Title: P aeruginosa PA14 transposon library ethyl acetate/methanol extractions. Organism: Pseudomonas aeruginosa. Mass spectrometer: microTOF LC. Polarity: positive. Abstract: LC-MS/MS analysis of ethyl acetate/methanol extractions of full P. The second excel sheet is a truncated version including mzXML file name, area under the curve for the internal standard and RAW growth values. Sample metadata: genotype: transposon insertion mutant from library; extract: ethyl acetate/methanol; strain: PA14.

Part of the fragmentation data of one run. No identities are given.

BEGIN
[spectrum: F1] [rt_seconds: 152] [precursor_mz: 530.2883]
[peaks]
70.059 (0.08)
120.081 (0.09)
127.082 (0.13)
155.081 (0.55)
183.146 (0.09)
189.132 (0.06)
211.144 (0.06)
217.130 (0.18)
229.154 (1.00)
230.156 (0.23)
245.130 (0.13)
274.170 (0.08)
284.131 (0.15)
286.178 (0.16)
287.179 (0.07)
302.156 (0.07)
383.223 (0.21)
392.228 (0.07)
393.210 (0.08)
417.217 (0.07)
484.294 (0.07)
530.292 (0.11)
END

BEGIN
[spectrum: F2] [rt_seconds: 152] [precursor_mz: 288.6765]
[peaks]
70.062 (0.20)
80.045 (0.08)
83.061 (0.09)
93.044 (0.09)
95.060 (0.13)
99.061 (0.08)
110.071 (1.00)
111.078 (0.12)
116.070 (0.25)
120.059 (0.07)
139.063 (0.10)
155.089 (0.09)
161.100 (0.12)
178.133 (0.69)
179.143 (0.07)
181.106 (0.07)
192.053 (0.07)
206.131 (0.11)
223.155 (0.60)
234.134 (0.07)
251.150 (0.47)
268.052 (0.07)
END

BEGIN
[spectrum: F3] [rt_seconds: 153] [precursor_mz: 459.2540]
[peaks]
70.060 (0.04)
72.078 (0.02)
98.059 (0.07)
166.079 (0.04)
169.134 (0.38)
170.133 (0.02)
195.115 (0.04)
197.127 (0.15)
214.119 (0.02)
217.142 (0.02)
235.795 (0.02)
251.136 (0.04)
263.139 (1.00)
264.142 (0.11)
265.139 (0.02)
318.215 (0.03)
336.682 (0.02)
348.183 (0.02)
360.194 (0.60)
361.197 (0.14)
362.194 (0.03)
364.215 (0.08)
END

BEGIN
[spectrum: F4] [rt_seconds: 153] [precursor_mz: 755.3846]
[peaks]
167.083 (0.13)
184.109 (0.12)
211.138 (0.06)
212.104 (0.81)
217.123 (0.06)
226.116 (0.07)
229.157 (1.00)
230.154 (0.12)
293.967 (0.06)
300.108 (0.07)
309.143 (0.21)
326.183 (0.06)
343.200 (0.15)
354.174 (0.05)
394.124 (0.07)
422.249 (0.05)
423.231 (0.07)
440.254 (0.49)
441.257 (0.14)
510.218 (0.10)
527.239 (0.07)
724.197 (0.05)
END

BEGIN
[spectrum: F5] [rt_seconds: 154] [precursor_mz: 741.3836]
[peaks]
120.087 (0.16)
155.077 (0.17)
183.148 (0.36)
211.148 (0.22)
217.129 (0.36)
230.111 (1.00)
235.140 (0.16)
240.171 (0.17)
252.132 (0.34)
268.179 (0.15)
270.155 (0.13)
337.218 (0.24)
365.212 (0.58)
440.246 (0.25)
449.171 (0.13)
484.292 (0.81)
486.294 (0.13)
512.286 (0.68)
513.297 (0.17)
594.317 (0.19)
609.340 (0.13)
741.393 (0.68)
END

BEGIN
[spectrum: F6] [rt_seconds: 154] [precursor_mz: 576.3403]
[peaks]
86.092 (0.11)
110.070 (0.28)
162.958 (0.06)
178.130 (0.25)
183.149 (0.50)
207.122 (0.07)
211.144 (0.93)
212.155 (0.09)
223.154 (0.78)
224.157 (0.25)
229.149 (0.17)
243.103 (0.06)
251.151 (1.00)
253.164 (0.08)
268.161 (0.06)
325.237 (0.06)
326.208 (0.52)
350.186 (0.08)
351.915 (0.07)
439.284 (0.08)
447.161 (0.07)
504.732 (0.06)
END

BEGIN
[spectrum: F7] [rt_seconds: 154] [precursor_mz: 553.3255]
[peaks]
70.061 (0.12)
183.146 (0.10)
198.125 (0.06)
200.136 (0.16)
201.142 (0.06)
211.150 (0.15)
215.139 (0.06)
228.144 (0.06)
229.154 (1.00)
230.162 (0.22)
255.125 (0.05)
309.150 (0.07)
323.045 (0.06)
325.193 (0.05)
326.209 (0.99)
327.208 (0.25)
328.214 (0.07)
344.183 (0.11)
345.191 (0.06)
420.139 (0.05)
440.259 (0.05)
544.732 (0.05)
END

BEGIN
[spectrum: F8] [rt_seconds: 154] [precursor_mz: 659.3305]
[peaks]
120.079 (0.11)
141.101 (0.15)
169.093 (0.22)
171.096 (0.11)
183.147 (0.09)
199.105 (0.26)
227.105 (0.43)
229.123 (0.21)
230.119 (0.08)
245.121 (0.20)
256.746 (0.07)
270.153 (0.10)
284.127 (0.08)
316.162 (0.12)
317.167 (0.09)
344.182 (1.00)
345.184 (0.13)
374.162 (0.16)
413.220 (0.09)
491.255 (0.16)
595.314 (0.10)
657.325 (0.15)
END

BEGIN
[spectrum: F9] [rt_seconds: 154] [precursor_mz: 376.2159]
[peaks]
70.061 (0.11)
86.086 (0.05)
120.081 (0.42)
123.117 (0.06)
138.988 (0.06)
156.107 (0.05)
159.092 (0.06)
175.091 (0.09)
178.129 (0.06)
183.146 (0.05)
184.106 (0.09)
199.113 (0.07)
209.121 (0.05)
217.136 (0.15)
229.153 (1.00)
230.158 (0.42)
231.149 (0.06)
233.121 (0.09)
240.141 (0.06)
263.135 (0.15)
310.158 (0.05)
371.230 (0.07)
END

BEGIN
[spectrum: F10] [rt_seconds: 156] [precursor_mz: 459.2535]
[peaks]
70.064 (0.11)
98.061 (0.05)
126.056 (0.04)
166.087 (0.04)
169.131 (0.28)
170.135 (0.03)
195.109 (0.05)
197.127 (0.15)
198.133 (0.04)
213.126 (0.03)
229.154 (0.03)
241.130 (0.02)
251.143 (0.06)
263.138 (1.00)
264.140 (0.12)
265.151 (0.02)
285.096 (0.02)
286.108 (0.02)
349.185 (0.03)
360.192 (0.67)
361.197 (0.09)
364.216 (0.04)
END

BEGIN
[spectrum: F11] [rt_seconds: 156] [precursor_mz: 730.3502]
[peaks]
129.102 (0.04)
130.087 (0.02)
147.113 (0.08)
167.080 (0.04)
168.083 (0.02)
215.083 (0.02)
217.134 (0.23)
218.138 (0.05)
226.154 (0.19)
227.147 (0.02)
243.082 (0.02)
244.167 (1.00)
245.161 (0.11)
257.091 (0.03)
340.134 (0.13)
341.135 (0.02)
391.231 (0.05)
459.207 (0.06)
487.204 (0.02)
488.283 (0.09)
489.288 (0.02)
730.361 (0.31)
END

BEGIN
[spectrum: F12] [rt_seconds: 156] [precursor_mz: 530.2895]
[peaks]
120.082 (0.18)
127.088 (0.14)
155.081 (0.32)
183.148 (0.03)
217.135 (0.24)
229.155 (1.00)
230.159 (0.13)
240.164 (0.05)
245.129 (0.10)
270.146 (0.03)
284.139 (0.03)
286.177 (0.26)
287.178 (0.04)
302.146 (0.06)
303.149 (0.03)
337.222 (0.05)
383.230 (0.34)
384.236 (0.05)
393.210 (0.05)
399.203 (0.05)
484.295 (0.03)
530.293 (0.06)
END

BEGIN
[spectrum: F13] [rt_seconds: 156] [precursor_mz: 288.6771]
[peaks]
70.061 (0.20)
84.040 (0.07)
86.092 (0.08)
95.055 (0.07)
110.068 (1.00)
111.074 (0.14)
116.069 (0.52)
123.053 (0.09)
148.999 (0.07)
156.099 (0.07)
168.083 (0.08)
174.120 (0.07)
178.136 (0.95)
180.083 (0.08)
184.151 (0.07)
195.113 (0.07)
199.091 (0.07)
206.132 (0.07)
223.155 (0.84)
224.159 (0.19)
234.134 (0.12)
251.147 (0.15)
END

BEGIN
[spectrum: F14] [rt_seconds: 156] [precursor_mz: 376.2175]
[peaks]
70.061 (0.12)
72.076 (0.09)
120.081 (0.50)
125.070 (0.10)
152.080 (0.09)
167.085 (0.09)
181.102 (0.15)
196.067 (0.08)
197.118 (0.09)
203.073 (0.14)
211.153 (0.08)
217.134 (0.20)
229.071 (0.10)
229.153 (1.00)
230.154 (0.13)
237.118 (0.09)
240.141 (0.10)
254.139 (0.08)
263.142 (0.22)
341.130 (0.10)
343.099 (0.10)
368.659 (0.11)
END

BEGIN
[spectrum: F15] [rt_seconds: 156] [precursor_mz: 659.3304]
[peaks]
120.079 (0.07)
141.102 (0.26)
169.098 (0.28)
199.106 (0.15)
217.132 (0.08)
227.102 (0.23)
228.102 (0.06)
229.116 (0.13)
230.120 (0.13)
245.127 (0.09)
247.130 (0.09)
248.131 (0.06)
298.160 (0.05)
299.163 (0.06)
316.163 (0.17)
344.181 (1.00)
345.183 (0.13)
374.172 (0.06)
413.219 (0.08)
491.245 (0.22)
492.253 (0.08)
659.338 (0.07)
END

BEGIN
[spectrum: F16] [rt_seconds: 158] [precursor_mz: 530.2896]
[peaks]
120.080 (0.06)
127.086 (0.10)
155.081 (0.30)
156.081 (0.03)
217.132 (0.21)
218.137 (0.06)
229.155 (1.00)
230.158 (0.11)
231.159 (0.03)
240.168 (0.04)
245.122 (0.05)
252.133 (0.04)
286.178 (0.21)
287.174 (0.04)
302.148 (0.06)
337.229 (0.03)
371.213 (0.03)
383.230 (0.21)
384.233 (0.03)
393.212 (0.05)
399.202 (0.06)
530.294 (0.06)
END

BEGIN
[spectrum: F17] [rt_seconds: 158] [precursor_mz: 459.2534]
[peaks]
70.060 (0.06)
72.076 (0.07)
98.060 (0.10)
100.072 (0.04)
116.064 (0.04)
126.050 (0.06)
139.055 (0.04)
154.083 (0.04)
166.081 (0.05)
169.132 (0.23)
179.066 (0.04)
181.068 (0.04)
195.113 (0.08)
197.128 (0.15)
215.127 (0.04)
216.122 (0.04)
217.128 (0.08)
263.141 (1.00)
264.139 (0.11)
360.190 (0.81)
361.198 (0.20)
364.220 (0.09)
END

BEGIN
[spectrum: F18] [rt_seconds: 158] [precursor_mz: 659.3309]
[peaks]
70.062 (0.07)
120.080 (0.10)
141.102 (0.17)
169.096 (0.29)
199.107 (0.24)
217.132 (0.10)
227.103 (0.36)
228.104 (0.05)
229.119 (0.17)
245.121 (0.07)
247.129 (0.08)
298.154 (0.08)
316.165 (0.11)
326.175 (0.04)
344.183 (1.00)
345.185 (0.18)
346.182 (0.03)
413.220 (0.04)
491.246 (0.13)
542.256 (0.05)
588.308 (0.05)
659.338 (0.12)
END

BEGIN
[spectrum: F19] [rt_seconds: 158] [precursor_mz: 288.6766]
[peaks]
70.063 (0.06)
107.057 (0.06)
110.070 (1.00)
111.071 (0.13)
117.075 (0.07)
134.095 (0.08)
143.091 (0.06)
162.113 (0.07)
178.133 (0.37)
179.134 (0.14)
184.073 (0.07)
186.050 (0.07)
187.121 (0.12)
188.102 (0.06)
220.149 (0.07)
222.025 (0.06)
223.155 (0.80)
224.158 (0.14)
235.952 (0.06)
251.031 (0.06)
251.148 (0.32)
255.054 (0.06)
END

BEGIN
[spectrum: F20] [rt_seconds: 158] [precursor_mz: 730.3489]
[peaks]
129.101 (0.08)
157.000 (0.06)
165.056 (0.06)
207.144 (0.06)
217.133 (0.35)
218.137 (0.09)
226.156 (0.17)
229.144 (0.14)
244.164 (1.00)
245.162 (0.14)
272.148 (0.07)
306.212 (0.07)
308.201 (0.06)
340.138 (0.18)
341.147 (0.10)
365.216 (0.08)
439.289 (0.07)
440.247 (0.09)
461.275 (0.06)
488.272 (0.26)
489.301 (0.08)
730.347 (0.32)
END

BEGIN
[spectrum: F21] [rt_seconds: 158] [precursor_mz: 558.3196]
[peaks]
70.062 (0.02)
98.061 (0.02)
126.057 (0.04)
166.088 (0.03)
171.148 (0.06)
195.111 (0.07)
199.147 (0.04)
200.148 (0.02)
201.124 (0.02)
213.125 (0.04)
217.127 (0.02)
229.158 (0.02)
230.156 (0.03)
263.139 (0.96)
264.140 (0.16)
265.135 (0.02)
326.207 (0.03)
342.171 (0.02)
360.193 (1.00)
361.196 (0.16)
362.195 (0.03)
364.692 (0.02)
END

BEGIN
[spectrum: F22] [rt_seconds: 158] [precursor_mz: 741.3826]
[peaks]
120.081 (0.15)
155.080 (0.38)
183.147 (0.27)
217.135 (0.20)
230.113 (1.00)
231.119 (0.11)
240.171 (0.19)
245.128 (0.17)
252.137 (0.10)
268.168 (0.08)
284.140 (0.09)
302.150 (0.12)
337.225 (0.55)
338.224 (0.12)
365.220 (0.30)
440.250 (0.08)
484.289 (0.34)
485.293 (0.08)
512.286 (0.73)
513.289 (0.23)
594.324 (0.14)
741.393 (0.54)
END

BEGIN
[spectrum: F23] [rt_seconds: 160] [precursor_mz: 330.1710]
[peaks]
70.063 (0.40)
72.082 (0.25)
84.042 (0.15)
118.091 (0.18)
120.079 (0.45)
139.078 (0.14)
141.100 (0.45)
152.088 (0.26)
167.099 (0.15)
169.099 (1.00)
170.098 (0.15)
183.110 (0.13)
199.112 (0.29)
217.134 (0.36)
218.135 (0.15)
227.109 (0.14)
245.131 (0.30)
270.163 (0.28)
280.162 (0.13)
298.154 (0.46)
299.154 (0.16)
316.165 (0.23)
END

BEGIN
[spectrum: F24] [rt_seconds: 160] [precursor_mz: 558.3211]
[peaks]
70.064 (0.03)
98.059 (0.02)
126.055 (0.02)
166.092 (0.02)
167.112 (0.02)
169.134 (0.01)
171.151 (0.05)
172.150 (0.01)
195.114 (0.03)
197.125 (0.01)
199.146 (0.04)
217.127 (0.01)
229.136 (0.01)
230.153 (0.01)
244.127 (0.01)
263.139 (0.77)
264.140 (0.09)
270.139 (0.02)
326.202 (0.02)
360.193 (1.00)
361.194 (0.14)
362.197 (0.04)
END

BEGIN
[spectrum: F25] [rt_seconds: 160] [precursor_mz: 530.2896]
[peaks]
70.063 (0.03)
120.079 (0.09)
127.088 (0.16)
155.082 (0.27)
156.080 (0.03)
183.148 (0.04)
217.132 (0.14)
218.140 (0.04)
229.155 (1.00)
230.158 (0.13)
241.169 (0.02)
245.135 (0.08)
246.118 (0.03)
253.062 (0.02)
270.150 (0.02)
284.140 (0.07)
286.176 (0.26)
302.150 (0.03)
345.168 (0.03)
383.226 (0.18)
384.237 (0.03)
393.201 (0.03)
END

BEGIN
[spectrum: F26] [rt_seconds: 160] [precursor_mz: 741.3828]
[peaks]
120.080 (0.09)
155.080 (0.28)
183.149 (0.38)
217.131 (0.11)
230.114 (1.00)
231.115 (0.14)
244.130 (0.12)
245.131 (0.25)
252.140 (0.22)
285.201 (0.14)
302.144 (0.10)
326.211 (0.10)
337.228 (0.26)
338.230 (0.21)
365.221 (0.35)
371.199 (0.10)
484.295 (0.28)
497.273 (0.18)
512.288 (0.36)
513.281 (0.11)
594.319 (0.14)
741.391 (0.38)
END

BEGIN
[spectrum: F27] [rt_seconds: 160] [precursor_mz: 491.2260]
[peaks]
70.061 (0.22)
100.066 (0.12)
104.055 (0.15)
105.055 (0.12)
116.070 (0.38)
120.079 (0.60)
136.075 (0.33)
182.098 (0.13)
201.105 (0.70)
215.133 (0.12)
217.135 (0.71)
229.142 (0.50)
235.140 (0.15)
243.084 (0.12)
245.130 (0.48)
247.107 (0.24)
263.143 (0.57)
328.174 (0.30)
360.189 (0.25)
376.171 (1.00)
377.175 (0.34)
378.155 (0.11)
END

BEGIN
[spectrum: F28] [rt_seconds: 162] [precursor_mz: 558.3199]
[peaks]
70.062 (0.07)
126.058 (0.02)
153.064 (0.01)
171.150 (0.05)
195.110 (0.05)
199.142 (0.08)
201.124 (0.02)
213.125 (0.01)
229.153 (0.02)
245.125 (0.02)
255.064 (0.01)
263.138 (1.00)
264.140 (0.11)
265.145 (0.03)
276.847 (0.01)
300.130 (0.01)
327.206 (0.02)
350.804 (0.01)
360.190 (0.91)
361.194 (0.14)
362.194 (0.03)
430.193 (0.01)
END

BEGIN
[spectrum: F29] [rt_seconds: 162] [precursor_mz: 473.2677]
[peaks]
70.065 (0.06)
124.107 (0.07)
132.080 (0.05)
136.043 (0.06)
171.071 (0.05)
183.152 (0.08)
206.081 (0.06)
215.134 (0.05)
217.134 (0.37)
218.137 (0.14)
225.151 (0.09)
229.154 (1.00)
230.155 (0.05)
231.078 (0.06)
232.032 (0.05)
245.130 (0.07)
263.132 (0.09)
264.142 (0.08)
280.123 (0.05)
303.052 (0.06)
360.189 (0.10)
394.212 (0.06)
END

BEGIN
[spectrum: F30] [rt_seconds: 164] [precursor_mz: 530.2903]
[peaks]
70.063 (0.05)
120.080 (0.13)
127.087 (0.12)
155.081 (0.34)
156.083 (0.02)
183.149 (0.02)
217.133 (0.12)
218.137 (0.02)
229.154 (1.00)
230.157 (0.09)
245.126 (0.06)
269.153 (0.02)
274.157 (0.01)
284.134 (0.04)
286.173 (0.18)
302.149 (0.05)
303.151 (0.02)
337.224 (0.02)
383.227 (0.20)
384.233 (0.05)
399.203 (0.02)
530.293 (0.02)
END

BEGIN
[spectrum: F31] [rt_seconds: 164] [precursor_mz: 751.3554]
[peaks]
136.070 (0.09)
166.085 (0.23)
169.133 (0.37)
171.138 (0.13)
181.095 (0.16)
197.125 (0.35)
209.092 (0.13)
217.139 (0.10)
229.145 (0.18)
233.128 (0.32)
261.120 (0.49)
263.140 (1.00)
326.168 (0.75)
342.166 (0.12)
360.184 (0.10)
374.175 (0.10)
392.182 (0.19)
415.231 (0.09)
461.240 (0.28)
489.231 (0.78)
490.236 (0.33)
528.212 (0.08)
END

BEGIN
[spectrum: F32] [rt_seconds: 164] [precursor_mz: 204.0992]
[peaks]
72.934 (0.05)
105.036 (0.06)
127.059 (0.08)
133.070 (0.07)
142.070 (0.10)
143.953 (0.08)
144.038 (0.09)
146.056 (0.19)
147.059 (0.07)
158.058 (0.26)
159.066 (1.00)
160.075 (0.16)
162.058 (0.11)
171.054 (0.09)
172.074 (0.24)
173.078 (0.15)
175.066 (0.09)
189.035 (0.07)
202.121 (0.65)
END

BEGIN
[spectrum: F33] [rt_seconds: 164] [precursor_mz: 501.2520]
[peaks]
70.061 (0.15)
136.072 (0.12)
155.084 (0.20)
213.087 (0.37)
217.142 (0.17)
226.099 (0.16)
229.100 (0.14)
230.111 (1.00)
233.129 (0.19)
234.134 (0.12)
252.138 (0.12)
253.123 (0.14)
261.130 (0.12)
291.067 (0.12)
302.143 (0.12)
321.741 (0.11)
329.185 (0.12)
337.224 (0.21)
365.219 (0.16)
390.185 (0.15)
399.204 (0.11)
476.248 (0.13)
END

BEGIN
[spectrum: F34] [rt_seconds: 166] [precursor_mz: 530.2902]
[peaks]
70.065 (0.02)
120.081 (0.05)
127.086 (0.20)
155.080 (0.28)
156.083 (0.03)
183.150 (0.03)
217.133 (0.10)
229.154 (1.00)
230.157 (0.08)
231.158 (0.02)
245.128 (0.03)
270.144 (0.02)
274.149 (0.04)
284.138 (0.07)
285.142 (0.01)
286.176 (0.04)
302.148 (0.04)
371.209 (0.02)
376.222 (0.02)
383.225 (0.05)
384.236 (0.01)
530.292 (0.03)
END

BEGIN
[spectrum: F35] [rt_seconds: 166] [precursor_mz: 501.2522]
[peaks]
70.060 (0.06)
120.080 (0.06)
127.090 (0.06)
136.074 (0.12)
155.082 (0.24)
183.145 (0.13)
213.089 (0.25)
217.132 (0.20)
218.132 (0.07)
230.113 (1.00)
231.113 (0.10)
233.128 (0.08)
240.174 (0.10)
245.128 (0.07)
252.133 (0.14)
261.124 (0.24)
318.143 (0.06)
329.183 (0.05)
337.218 (0.23)
338.222 (0.07)
365.208 (0.07)
399.206 (0.09)
END

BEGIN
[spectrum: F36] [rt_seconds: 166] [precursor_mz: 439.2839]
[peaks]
70.059 (0.05)
86.090 (0.06)
92.101 (0.04)
98.056 (0.09)
106.064 (0.04)
144.076 (0.05)
167.082 (0.04)
183.148 (0.25)
197.166 (0.04)
204.118 (0.04)
211.146 (0.30)
213.123 (0.04)
229.153 (1.00)
230.156 (0.12)
239.144 (0.04)
253.123 (0.05)
263.138 (0.04)
326.208 (0.54)
327.208 (0.11)
328.198 (0.05)
378.155 (0.04)
381.671 (0.05)
END

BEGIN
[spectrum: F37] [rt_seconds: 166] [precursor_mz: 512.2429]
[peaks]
70.062 (0.17)
98.059 (0.11)
119.046 (0.16)
136.074 (0.74)
137.080 (0.12)
217.133 (1.00)
229.148 (0.34)
230.109 (0.28)
233.127 (0.23)
245.135 (0.11)
246.140 (0.19)
252.097 (0.15)
261.123 (0.19)
268.167 (0.13)
284.138 (0.13)
312.186 (0.11)
359.199 (0.23)
371.712 (0.11)
393.188 (0.11)
501.284 (0.11)
502.244 (0.26)
503.262 (0.12)
END

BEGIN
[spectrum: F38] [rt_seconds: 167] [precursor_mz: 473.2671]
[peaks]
120.078 (0.09)
157.128 (0.08)
215.108 (0.09)
217.130 (0.24)
227.107 (0.08)
229.155 (1.00)
230.096 (0.07)
247.132 (0.07)
253.123 (0.07)
274.139 (0.08)
284.074 (0.07)
294.142 (0.09)
297.145 (0.07)
303.086 (0.07)
321.832 (0.07)
337.143 (0.08)
341.106 (0.08)
347.145 (0.09)
376.232 (0.07)
377.226 (0.14)
385.177 (0.07)
425.197 (0.07)
END

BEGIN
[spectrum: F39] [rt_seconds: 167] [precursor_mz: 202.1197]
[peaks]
84.081 (0.06)
92.046 (0.11)
117.054 (0.13)
118.063 (0.06)
158.063 (0.15)
159.067 (1.00)
160.072 (0.26)
162.072 (0.12)
172.073 (0.06)
173.078 (0.05)
175.071 (0.05)
176.974 (0.06)
184.082 (0.08)
202.122 (0.42)
END

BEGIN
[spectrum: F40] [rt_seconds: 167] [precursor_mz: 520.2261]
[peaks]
136.076 (0.12)
230.117 (0.13)
244.126 (0.14)
272.130 (0.21)
298.149 (0.12)
310.147 (0.14)
338.662 (0.15)
345.671 (0.12)
372.684 (0.17)
391.684 (0.42)
392.182 (0.14)
394.192 (0.39)
394.704 (0.18)
422.199 (0.19)
430.183 (0.26)
430.692 (0.19)
475.729 (1.00)
476.229 (0.45)
511.716 (0.13)
512.254 (0.12)
512.712 (0.15)
513.217 (0.15)
END

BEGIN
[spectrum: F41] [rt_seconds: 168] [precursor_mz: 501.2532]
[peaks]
70.062 (0.14)
120.078 (0.10)
136.074 (0.22)
155.080 (0.22)
172.109 (0.07)
183.152 (0.22)
204.139 (0.07)
213.084 (0.28)
217.136 (0.20)
229.099 (0.48)
230.115 (1.00)
233.128 (0.20)
240.174 (0.12)
245.129 (0.11)
252.140 (0.24)
253.140 (0.07)
261.122 (0.23)
301.203 (0.07)
337.221 (0.19)
338.225 (0.08)
365.211 (0.13)
408.189 (0.09)
END

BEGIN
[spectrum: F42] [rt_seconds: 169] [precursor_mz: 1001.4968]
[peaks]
120.080 (0.21)
136.072 (0.16)
183.154 (0.18)
184.150 (0.14)
217.141 (0.14)
230.114 (0.89)
233.127 (0.25)
245.128 (0.18)
252.135 (0.28)
261.123 (0.19)
337.225 (0.75)
338.228 (0.30)
365.215 (0.79)
366.219 (0.15)
408.184 (0.12)
505.240 (0.12)
512.292 (0.11)
562.266 (0.12)
594.326 (1.00)
595.333 (0.29)
772.410 (0.13)
1001.510 (0.51)
END

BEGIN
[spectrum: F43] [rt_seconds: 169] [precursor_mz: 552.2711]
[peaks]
110.073 (0.06)
183.142 (0.07)
191.118 (0.05)
195.073 (0.07)
197.131 (0.07)
211.146 (0.28)
212.144 (0.11)
227.174 (0.05)
229.153 (0.27)
230.075 (0.06)
252.134 (0.07)
296.131 (0.16)
315.139 (0.06)
324.140 (0.07)
326.216 (0.05)
337.226 (0.11)
342.143 (0.38)
388.137 (0.06)
398.210 (0.05)
438.222 (0.06)
439.197 (0.54)
552.275 (1.00)
END

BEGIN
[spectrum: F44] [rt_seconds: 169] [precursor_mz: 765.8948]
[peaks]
127.089 (0.10)
155.079 (0.23)
156.083 (0.05)
183.149 (0.13)
229.155 (1.00)
230.154 (0.27)
245.127 (0.15)
252.137 (0.04)
261.126 (0.10)
274.154 (0.05)
302.146 (0.08)
337.224 (0.14)
365.211 (0.06)
366.222 (0.05)
376.217 (0.10)
377.222 (0.06)
399.192 (0.07)
400.206 (0.06)
408.180 (0.04)
530.289 (0.14)
531.305 (0.04)
595.331 (0.04)
END

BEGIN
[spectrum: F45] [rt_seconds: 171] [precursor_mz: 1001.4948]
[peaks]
155.079 (0.18)
183.149 (0.35)
217.132 (0.13)
230.113 (0.96)
233.125 (0.22)
245.128 (0.26)
252.135 (0.23)
261.129 (0.33)
337.224 (1.00)
338.222 (0.32)
365.221 (0.67)
399.189 (0.19)
408.183 (0.16)
477.236 (0.15)
484.297 (0.14)
505.234 (0.13)
563.281 (0.16)
594.320 (0.73)
595.328 (0.18)
609.347 (0.15)
741.389 (0.13)
772.395 (0.24)
END

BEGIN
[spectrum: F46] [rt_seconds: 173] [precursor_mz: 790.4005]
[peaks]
120.080 (0.27)
137.078 (0.11)
155.083 (0.19)
167.109 (0.11)
211.135 (0.10)
229.068 (0.10)
229.156 (1.00)
233.127 (0.31)
245.130 (0.21)
261.123 (0.41)
270.143 (0.12)
286.176 (0.66)
323.206 (0.11)
337.223 (0.22)
383.228 (0.83)
384.245 (0.30)
385.241 (0.10)
399.189 (0.11)
408.196 (0.17)
512.283 (0.12)
530.294 (0.25)
659.335 (0.15)
END

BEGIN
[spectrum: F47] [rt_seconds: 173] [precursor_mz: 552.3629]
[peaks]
86.092 (0.11)
121.067 (0.06)
179.792 (0.07)
183.150 (0.26)
198.107 (0.06)
211.143 (0.25)
212.139 (0.08)
219.100 (0.07)
225.151 (0.06)
229.155 (1.00)
239.174 (0.09)
244.124 (0.13)
263.149 (0.06)
266.052 (0.07)
296.234 (0.09)
324.233 (0.09)
327.183 (0.06)
401.127 (0.10)
421.293 (0.09)
449.221 (0.07)
500.218 (0.07)
517.254 (0.06)
END

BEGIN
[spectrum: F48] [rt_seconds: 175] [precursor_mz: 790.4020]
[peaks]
120.085 (0.06)
136.080 (0.05)
155.082 (0.16)
217.132 (0.11)
229.153 (0.55)
230.153 (0.11)
233.125 (0.18)
245.127 (0.07)
252.138 (0.08)
261.124 (0.15)
262.129 (0.05)
286.173 (0.30)
287.179 (0.06)
365.218 (0.05)
383.230 (1.00)
384.230 (0.22)
390.179 (0.08)
408.185 (0.12)
505.242 (0.06)
530.301 (0.13)
562.264 (0.07)
627.347 (0.06)
END

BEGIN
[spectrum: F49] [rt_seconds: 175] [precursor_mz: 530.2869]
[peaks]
70.061 (0.08)
127.085 (0.09)
155.084 (0.15)
167.085 (0.08)
185.104 (0.06)
198.080 (0.06)
217.138 (0.06)
229.155 (1.00)
230.162 (0.17)
243.137 (0.06)
284.138 (0.09)
287.079 (0.06)
294.033 (0.06)
299.104 (0.08)
326.135 (0.08)
326.653 (0.09)
333.122 (0.07)
339.237 (0.06)
355.199 (0.06)
386.268 (0.07)
411.018 (0.06)
463.221 (0.06)
END

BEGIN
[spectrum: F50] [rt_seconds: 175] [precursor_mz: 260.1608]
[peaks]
98.959 (0.07)
110.006 (0.06)
116.043 (0.08)
143.075 (0.07)
147.067 (0.08)
159.070 (0.37)
162.052 (0.07)
163.048 (0.07)
170.056 (0.13)
175.064 (0.41)
176.065 (0.07)
180.083 (0.06)
185.009 (0.07)
186.084 (0.14)
187.095 (0.13)
189.071 (0.06)
202.084 (0.07)
215.062 (0.07)
236.932 (0.12)
243.163 (0.06)
258.154 (0.12)
260.162 (1.00)
END

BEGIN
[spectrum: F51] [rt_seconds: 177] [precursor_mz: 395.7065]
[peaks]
70.062 (0.29)
111.088 (0.09)
119.048 (0.11)
120.079 (0.11)
136.075 (0.74)
137.073 (0.11)
147.044 (0.12)
155.082 (0.27)
182.073 (0.11)
217.133 (1.00)
218.139 (0.16)
229.153 (0.09)
233.128 (0.27)
234.134 (0.17)
245.126 (0.68)
246.134 (0.11)
261.120 (0.29)
274.166 (0.09)
302.151 (0.19)
309.018 (0.09)
318.134 (0.12)
387.245 (0.08)
END

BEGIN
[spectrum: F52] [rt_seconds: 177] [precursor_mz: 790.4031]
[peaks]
120.083 (0.06)
127.085 (0.05)
136.076 (0.07)
155.081 (0.17)
217.136 (0.08)
229.155 (0.49)
230.157 (0.09)
233.127 (0.21)
245.127 (0.08)
252.139 (0.08)
261.122 (0.24)
286.176 (0.25)
287.181 (0.07)
337.222 (0.08)
383.228 (1.00)
384.230 (0.27)
399.195 (0.04)
408.194 (0.05)
505.240 (0.07)
530.295 (0.17)
531.293 (0.05)
790.412 (0.17)
END

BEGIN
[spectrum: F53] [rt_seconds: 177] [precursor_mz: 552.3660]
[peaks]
70.062 (0.04)
86.094 (0.02)
147.075 (0.02)
155.149 (0.01)
183.150 (0.32)
184.152 (0.04)
211.145 (0.48)
212.150 (0.06)
217.121 (0.02)
229.155 (1.00)
230.156 (0.15)
235.130 (0.02)
244.118 (0.01)
306.216 (0.02)
308.201 (0.02)
324.230 (0.17)
325.238 (0.02)
342.231 (0.03)
344.138 (0.01)
421.279 (0.04)
439.290 (0.04)
552.370 (0.03)
END

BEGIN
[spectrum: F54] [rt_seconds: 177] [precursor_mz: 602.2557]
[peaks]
70.061 (0.09)
84.040 (0.08)
116.009 (0.08)
116.069 (0.19)
167.081 (0.14)
206.072 (0.07)
210.071 (0.07)
217.134 (1.00)
218.135 (0.08)
236.128 (0.09)
245.133 (0.22)
246.127 (0.14)
263.138 (0.18)
285.096 (0.07)
326.066 (0.07)
326.216 (0.14)
340.138 (0.25)
341.128 (0.14)
360.193 (0.21)
438.670 (0.07)
459.197 (0.07)
519.692 (0.08)
END

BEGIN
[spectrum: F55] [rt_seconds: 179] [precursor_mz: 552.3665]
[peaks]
70.063 (0.06)
86.095 (0.05)
98.062 (0.07)
136.075 (0.03)
183.150 (0.47)
184.155 (0.06)
211.144 (0.64)
212.147 (0.10)
217.086 (0.02)
227.107 (0.03)
229.155 (1.00)
230.159 (0.12)
244.117 (0.03)
278.226 (0.04)
306.216 (0.05)
308.203 (0.02)
324.230 (0.13)
342.243 (0.05)
378.106 (0.02)
421.280 (0.02)
439.289 (0.04)
552.370 (0.05)
END

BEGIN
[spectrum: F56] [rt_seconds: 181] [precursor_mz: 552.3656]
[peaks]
70.064 (0.04)
86.096 (0.06)
126.053 (0.02)
155.150 (0.02)
183.150 (0.37)
184.151 (0.04)
211.144 (0.58)
212.151 (0.08)
229.155 (1.00)
230.155 (0.16)
231.145 (0.04)
306.216 (0.03)
324.225 (0.10)
325.232 (0.04)
330.153 (0.02)
339.183 (0.02)
342.234 (0.04)
364.668 (0.02)
388.036 (0.03)
438.189 (0.02)
439.283 (0.03)
440.310 (0.03)
END

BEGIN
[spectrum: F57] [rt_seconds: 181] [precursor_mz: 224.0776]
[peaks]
120.053 (0.04)
130.037 (0.04)
133.048 (0.05)
142.071 (0.04)
146.057 (0.05)
151.052 (0.03)
152.048 (0.08)
153.049 (0.04)
158.008 (0.03)
160.058 (0.05)
167.101 (0.04)
170.057 (0.12)
178.027 (0.07)
179.060 (1.00)
180.063 (0.13)
181.069 (0.12)
187.139 (0.04)
197.066 (0.09)
207.057 (0.41)
208.059 (0.09)
209.038 (0.03)
209.102 (0.04)
END

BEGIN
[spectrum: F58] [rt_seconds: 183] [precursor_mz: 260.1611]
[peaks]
102.865 (0.07)
130.066 (0.06)
134.087 (0.04)
144.038 (0.06)
146.060 (0.07)
147.066 (0.07)
158.059 (0.09)
159.065 (0.16)
160.076 (0.16)
162.055 (0.11)
172.076 (0.21)
175.062 (0.28)
176.078 (0.06)
184.073 (0.18)
185.087 (0.05)
186.088 (0.09)
188.072 (0.11)
190.085 (0.06)
200.104 (0.10)
229.032 (0.05)
242.141 (0.05)
260.165 (1.00)
END

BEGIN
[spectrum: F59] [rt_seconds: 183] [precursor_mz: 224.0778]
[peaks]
113.958 (0.03)
120.053 (0.03)
152.044 (0.07)
153.042 (0.07)
154.067 (0.02)
159.961 (0.03)
167.060 (0.02)
169.068 (0.03)
170.056 (0.05)
171.053 (0.07)
172.065 (0.02)
174.987 (0.03)
178.026 (0.05)
179.060 (1.00)
180.060 (0.15)
181.073 (0.13)
183.072 (0.02)
197.086 (0.05)
198.072 (0.02)
207.056 (0.43)
208.061 (0.04)
209.066 (0.03)
END

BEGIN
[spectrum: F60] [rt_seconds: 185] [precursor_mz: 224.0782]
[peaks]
120.034 (0.02)
122.968 (0.02)
125.070 (0.02)
137.003 (0.03)
152.045 (0.12)
153.046 (0.03)
154.043 (0.03)
170.069 (0.03)
178.033 (0.07)
179.061 (1.00)
180.063 (0.32)
181.080 (0.13)
183.961 (0.03)
195.078 (0.03)
196.079 (0.03)
197.079 (0.03)
198.062 (0.05)
207.055 (0.41)
208.055 (0.15)
222.177 (0.03)
224.080 (0.08)
END
